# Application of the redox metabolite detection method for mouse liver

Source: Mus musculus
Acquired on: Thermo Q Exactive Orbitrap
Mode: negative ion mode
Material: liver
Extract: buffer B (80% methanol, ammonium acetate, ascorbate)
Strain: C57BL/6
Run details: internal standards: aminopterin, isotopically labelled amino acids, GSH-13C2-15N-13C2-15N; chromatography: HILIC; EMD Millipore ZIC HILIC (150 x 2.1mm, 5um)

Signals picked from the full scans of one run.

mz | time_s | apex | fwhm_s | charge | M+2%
834.532 | 139 | 2.6e4 | 6 | - | -
93.019 | 139 | 2.4e4 | 12 | - | -
103.040 | 139 | 2.3e4 | 10 | - | -
536.266 | 140 | 4.6e4 | 10 | - | -
225.008 | 140 | 4.5e4 | 7 | - | -
228.051 | 140 | 6.8e4 | 7 | - | -
489.323 | 140 | 4.7e4 | 15 | - | -
199.134 | 140 | 3.6e4 | 31 | - | -
249.651 | 140 | 3.0e4 | 12 | - | -
225.150 | 140 | 2.8e4 | 4 | - | -
252.080 | 140 | 2.6e4 | 15 | - | -
227.129 | 140 | 2.6e4 | 3 | - | -
235.134 | 140 | 2.4e4 | 15 | - | -
169.992 | 140 | 2.4e4 | 7 | - | -
243.171 | 141 | 9.1e4 | 9 | 1 | -
262.057 | 141 | 3.8e4 | 6 | - | -
257.176 | 142 | 1.3e5 | 6 | 1 | -
188.039 | 142 | 9.0e4 | 6 | - | -
213.113 | 142 | 5.5e4 | 7 | - | -
268.156 | 142 | 5.4e4 | 6 | - | -
294.179 | 142 | 5.2e4 | 88 | - | -
228.161 | 142 | 4.5e4 | 7 | - | -
249.070 | 142 | 3.9e4 | 13 | - | -
152.035 | 142 | 3.5e4 | 24 | - | -
379.060 | 142 | 3.3e4 | 6 | - | -
96.985 | 142 | 2.9e4 | 21 | - | -
96.970 | 142 | 2.7e4 | 40 | - | -
131.071 | 142 | 2.5e4 | 10 | - | -
211.098 | 142 | 2.5e4 | 7 | - | -
154.015 | 142 | 2.4e4 | 19 | - | -
236.174 | 142 | 2.3e4 | 4 | - | -
239.129 | 142 | 2.2e4 | 3 | - | -
473.328 | 143 | 8.7e4 | 15 | - | -
229.035 | 143 | 2.8e4 | 7 | - | -
145.077 | 143 | 1.8e5 | 12 | - | -
207.012 | 143 | 1.8e5 | 9 | - | -
185.028 | 143 | 1.0e5 | 7 | - | -
216.051 | 143 | 9.6e4 | 9 | - | -
216.124 | 143 | 8.8e4 | 6 | - | -
383.084 | 143 | 3.7e4 | 7 | - | -
182.010 | 143 | 3.4e4 | 105 | - | -
191.108 | 143 | 3.3e4 | 19 | - | -
159.066 | 143 | 3.1e4 | 13 | - | -
184.025 | 143 | 3.0e4 | 6 | - | -
267.144 | 143 | 2.7e4 | 13 | - | -
391.604 | 144 | 6.2e4 | 6 | 2 | -
263.140 | 144 | 4.9e4 | 8 | - | -
227.165 | 144 | 2.8e4 | 16 | - | -
251.086 | 145 | 1.5e5 | 6 | 1 | -
228.124 | 145 | 8.5e4 | 6 | - | -
278.107 | 145 | 8.1e4 | 4 | - | -
212.020 | 145 | 6.4e4 | 9 | - | -
156.030 | 145 | 5.4e4 | 9 | - | -
179.065 | 145 | 5.1e4 | 10 | - | -
162.023 | 145 | 3.8e4 | 10 | - | -
214.036 | 145 | 3.6e4 | 6 | - | -
182.989 | 145 | 2.8e4 | 28 | - | -
349.239 | 145 | 2.7e4 | 7 | - | -
127.040 | 145 | 2.6e4 | 34 | - | -
531.283 | 145 | 2.4e4 | 4 | - | -
264.636 | 146 | 5.1e4 | 6 | - | -
182.046 | 146 | 1.8e5 | 6 | - | -
365.234 | 146 | 1.3e5 | 7 | 1 | -
178.966 | 146 | 1.1e5 | 6 | - | -
347.223 | 146 | 7.1e4 | 9 | 1 | -
514.673 | 146 | 6.5e4 | 7 | 2 | -
187.025 | 146 | 6.1e4 | 9 | - | -
242.140 | 146 | 6.0e4 | 4 | - | -
241.145 | 146 | 4.6e4 | 10 | - | -
333.047 | 146 | 4.4e4 | 7 | - | -
333.032 | 146 | 4.0e4 | 5 | - | -
303.036 | 146 | 3.8e4 | 6 | - | -
329.668 | 146 | 3.7e4 | 6 | - | -
150.002 | 146 | 3.3e4 | 177 | - | -
528.688 | 146 | 2.9e4 | 7 | 2 | -
525.664 | 146 | 2.4e4 | 7 | 2 | -
123.009 | 146 | 2.2e4 | 6 | - | -
241.035 | 147 | 8.0e4 | 6 | - | -
530.279 | 147 | 5.5e4 | 8 | - | -
315.023 | 147 | 4.1e4 | 9 | - | -
234.696 | 147 | 3.8e4 | 8 | - | -
473.145 | 147 | 3.7e4 | 5 | - | -
306.077 | 147 | 3.5e4 | 6 | - | -
513.665 | 147 | 3.4e4 | 8 | - | -
342.567 | 147 | 3.2e4 | 7 | - | -
405.265 | 147 | 2.7e4 | 9 | - | -
413.065 | 147 | 2.3e4 | 4 | - | -
149.061 | 148 | 1.6e5 | 7 | - | -
407.281 | 148 | 1.3e5 | 6 | 1 | -
264.043 | 148 | 1.1e5 | 9 | 1 | 33
193.035 | 148 | 1.1e5 | 7 | - | -
170.082 | 148 | 1.0e5 | 6 | - | -
204.067 | 148 | 9.5e4 | 6 | - | -
293.052 | 148 | 8.7e4 | 8 | - | -
152.535 | 148 | 7.0e4 | 6 | - | -
297.111 | 148 | 6.7e4 | 4 | - | -
592.219 | 148 | 6.2e4 | 3 | - | -
384.597 | 148 | 5.9e4 | 3 | - | -
401.219 | 148 | 5.3e4 | 6 | - | -
548.192 | 148 | 5.2e4 | 4 | - | -
